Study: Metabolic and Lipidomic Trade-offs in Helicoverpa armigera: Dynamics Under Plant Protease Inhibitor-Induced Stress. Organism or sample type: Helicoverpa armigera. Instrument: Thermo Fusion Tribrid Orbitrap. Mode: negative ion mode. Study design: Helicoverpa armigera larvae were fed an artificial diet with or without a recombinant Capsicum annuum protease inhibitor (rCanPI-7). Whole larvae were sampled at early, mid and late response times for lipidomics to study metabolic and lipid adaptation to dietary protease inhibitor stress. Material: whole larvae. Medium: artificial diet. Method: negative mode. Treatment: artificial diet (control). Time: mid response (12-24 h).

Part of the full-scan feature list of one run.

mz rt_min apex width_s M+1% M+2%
608.809 0.07 9.0e4 11 - -
618.764 0.07 7.6e4 6 - -
566.772 0.07 2.8e4 7 - -
473.836 0.07 2.7e4 8 - -
482.789 0.07 2.6e4 6 - -
332.869 0.07 1.8e4 19 - -
754.740 0.10 2.8e4 7 - -
392.896 0.10 2.4e4 22 - -
316.875 0.11 3.2e4 20 - -
456.862 0.12 3.3e4 20 - -
524.849 0.14 3.0e4 30 11 -
400.857 0.14 1.7e4 20 - -
463.882 0.18 1.3e4 22 - -
592.837 0.19 2.6e4 30 - -
660.824 0.21 2.0e4 31 - -
734.829 0.22 2.6e4 25 - -
796.799 0.23 9.4e3 25 - -
464.879 0.26 2.2e4 24 - -
526.866 0.35 1.2e4 21 - -
322.905 0.36 1.5e4 23 - -
668.842 0.36 1.1e4 22 - -
430.928 0.38 2.0e4 17 - -
589.902 0.38 1.3e4 19 - -
672.859 0.38 1.4e4 21 - -
580.866 0.38 1.3e4 17 - -
332.922 0.38 1.2e4 20 - -
362.941 0.40 3.8e4 24 15 -
350.843 0.41 1.6e4 21 - -
469.913 0.41 1.5e4 21 - -
486.818 0.41 1.1e4 20 - -
440.890 0.41 9.2e3 18 - -
378.919 0.43 8.8e4 21 - -
724.873 0.43 3.0e4 18 15 -
576.864 0.43 1.5e4 15 - -
418.831 0.43 1.3e4 20 - -
568.841 0.43 1.1e4 17 - -
860.848 0.43 1.0e4 12 - -
604.872 0.44 2.4e4 20 - -
458.889 0.44 2.2e4 18 - -
504.865 0.44 1.9e4 19 - -
572.852 0.44 1.8e4 17 - -
444.891 0.44 1.8e4 18 - -
390.892 0.44 1.4e4 22 - -
448.860 0.44 9.9e3 12 - -
514.893 0.46 8.2e4 19 10 -
582.881 0.46 5.8e4 19 - -
656.886 0.46 5.2e4 19 13 8
374.907 0.46 4.8e4 19 - -
306.919 0.46 4.2e4 20 - -
242.944 0.46 3.2e4 21 - -
322.914 0.46 3.0e4 21 - -
468.897 0.46 2.9e4 19 - -
718.856 0.46 2.7e4 15 - -
308.916 0.46 1.6e4 20 - -
458.879 0.46 1.5e4 19 39 -
566.903 0.46 1.5e4 20 - -
740.847 0.46 1.0e4 19 - -
312.885 0.46 9.2e3 16 - -
578.869 0.47 3.7e4 19 - -
536.884 0.47 2.9e4 21 - -
390.901 0.47 2.6e4 20 - -
368.890 0.47 1.7e4 19 - -
714.845 0.47 1.7e4 17 - -
498.916 0.47 1.7e4 20 - -
436.877 0.47 1.6e4 19 - -
792.861 0.47 1.6e4 17 - -
786.844 0.47 1.6e4 18 - -
526.877 0.47 1.5e4 18 - -
333.938 0.47 1.5e4 14 - -
376.904 0.47 1.4e4 19 - -
782.832 0.47 1.2e4 14 - -
605.888 0.47 1.1e4 16 - -
634.891 0.47 1.1e4 18 - -
500.853 0.47 1.0e4 18 - -
594.865 0.47 9.6e3 19 - -
510.882 0.49 4.9e4 18 - -
646.857 0.49 2.6e4 18 - -
254.917 0.49 1.6e4 23 - -
508.877 0.49 1.2e4 16 - -
644.850 0.49 1.2e4 25 - -
537.901 0.49 1.2e4 18 - -
554.806 0.49 9.6e3 17 - -
648.854 0.49 9.4e3 19 - -
446.906 0.50 7.5e4 21 10 -
442.894 0.50 5.1e4 20 - -
310.931 0.50 4.9e4 21 - -
238.932 0.50 2.7e4 19 - -
400.909 0.50 1.9e4 20 - -
708.828 0.50 1.1e4 17 - -
379.922 0.50 9.6e3 19 - -
240.929 0.50 9.5e3 18 - -
261.813 0.53 2.4e4 3 - -
549.169 0.58 9.5e4 9 - -
258.045 0.58 7.3e4 6 - -
449.131 0.61 9.1e4 18 - -
501.195 0.61 8.9e4 7 47 -
377.136 0.61 8.5e4 11 - -
292.141 0.61 8.1e4 9 - -
261.023 0.61 7.6e4 7 - -
299.099 0.61 7.4e4 9 - -
299.064 0.61 7.1e4 9 - -
469.119 0.61 7.1e4 8 - -
447.116 0.61 7.1e4 11 - -
258.147 0.61 6.8e4 11 - -
365.136 0.61 6.6e4 9 - -
308.099 0.61 6.5e4 9 - -
477.127 0.61 5.9e4 9 - -
460.148 0.61 5.4e4 9 - -
483.238 0.61 5.3e4 13 - -
370.089 0.61 5.1e4 7 - -
305.089 0.61 4.8e4 11 - -
313.098 0.61 4.2e4 10 - -
288.121 0.61 3.8e4 12 - -
270.147 0.61 3.7e4 11 - -
257.079 0.61 3.7e4 9 - -
288.085 0.61 3.7e4 9 - -
326.125 0.61 3.6e4 11 - -
602.285 0.61 3.6e4 10 - -
355.201 0.61 3.6e4 9 - -
347.147 0.61 3.5e4 7 - -
668.329 0.61 3.4e4 6 - -
274.142 0.61 3.2e4 7 - -
345.179 0.61 3.1e4 8 - -
361.161 0.61 3.0e4 12 - -
342.168 0.61 2.9e4 11 - -
375.154 0.61 2.8e4 18 - -
528.151 0.61 2.7e4 7 - -
327.168 0.61 2.6e4 7 - -
323.029 0.61 2.2e4 17 - -
749.354 0.61 1.9e4 7 - -
373.174 0.61 1.8e4 11 - -
459.309 0.61 1.6e4 13 - -
298.115 0.64 9.2e4 5 - -
259.131 0.64 9.1e4 13 - -
478.141 0.64 8.3e4 7 19 -
433.032 0.64 8.1e4 7 - -
448.055 0.64 7.4e4 7 - -
312.061 0.64 7.3e4 7 - -
256.131 0.64 7.3e4 11 - -
345.084 0.64 7.2e4 13 - -
293.115 0.64 6.7e4 13 - -
297.120 0.64 6.1e4 9 - -
312.096 0.64 6.1e4 11 - -
605.115 0.64 6.0e4 9 - -
327.025 0.64 5.7e4 9 - -
494.169 0.64 5.6e4 9 - -
362.122 0.64 5.5e4 11 - -
314.173 0.64 5.5e4 11 - -
275.105 0.64 5.1e4 9 - -
320.090 0.64 5.0e4 13 - -
389.132 0.64 4.6e4 9 - -
284.162 0.64 4.1e4 11 - -
349.162 0.64 3.9e4 9 - -
341.184 0.64 3.9e4 9 - -
328.189 0.64 3.5e4 11 - -
368.157 0.64 3.4e4 7 - -
286.178 0.64 3.3e4 9 - -
315.073 0.64 3.3e4 12 - -
293.152 0.64 3.3e4 9 - -
218.023 0.64 3.1e4 7 - -
233.079 0.64 3.1e4 10 - -
455.278 0.64 3.1e4 14 - -
346.129 0.64 3.0e4 7 - -
443.157 0.64 2.9e4 7 - -
275.078 0.64 2.9e4 11 - -
296.101 0.64 2.8e4 12 - -
313.114 0.64 2.7e4 9 - -
280.104 0.64 2.5e4 11 - -
345.120 0.64 2.4e4 11 - -
376.102 0.64 2.4e4 10 - -
288.157 0.64 2.3e4 9 - -
324.157 0.64 2.2e4 11 - -
343.200 0.64 2.1e4 7 - -
357.217 0.64 2.0e4 11 - -
253.120 0.64 2.0e4 7 - -
458.297 0.64 1.9e4 16 - -
405.948 0.64 1.9e4 13 - -
315.168 0.64 1.9e4 9 - -
342.120 0.64 1.9e4 11 - -
383.232 0.64 1.8e4 9 - -
335.147 0.64 1.8e4 9 - -
430.173 0.67 9.4e4 9 - -
280.909 0.67 9.1e4 5 - -
480.909 0.67 9.1e4 5 - -
464.806 0.67 8.7e4 5 - -
364.870 0.67 8.0e4 5 - -
541.242 0.67 7.8e4 7 - -
444.153 0.67 7.1e4 7 - -
273.050 0.67 6.8e4 5 - -
253.094 0.67 6.8e4 9 - -
332.016 0.67 6.7e4 7 - -
329.220 0.67 6.6e4 7 - -
578.130 0.67 6.4e4 7 - -
508.184 0.67 6.4e4 7 - -
385.141 0.67 6.2e4 9 - -
445.148 0.67 6.2e4 11 - -
311.103 0.67 6.1e4 5 - -
308.055 0.67 5.7e4 5 - -
383.007 0.67 4.9e4 7 - -
360.088 0.67 4.7e4 9 - -
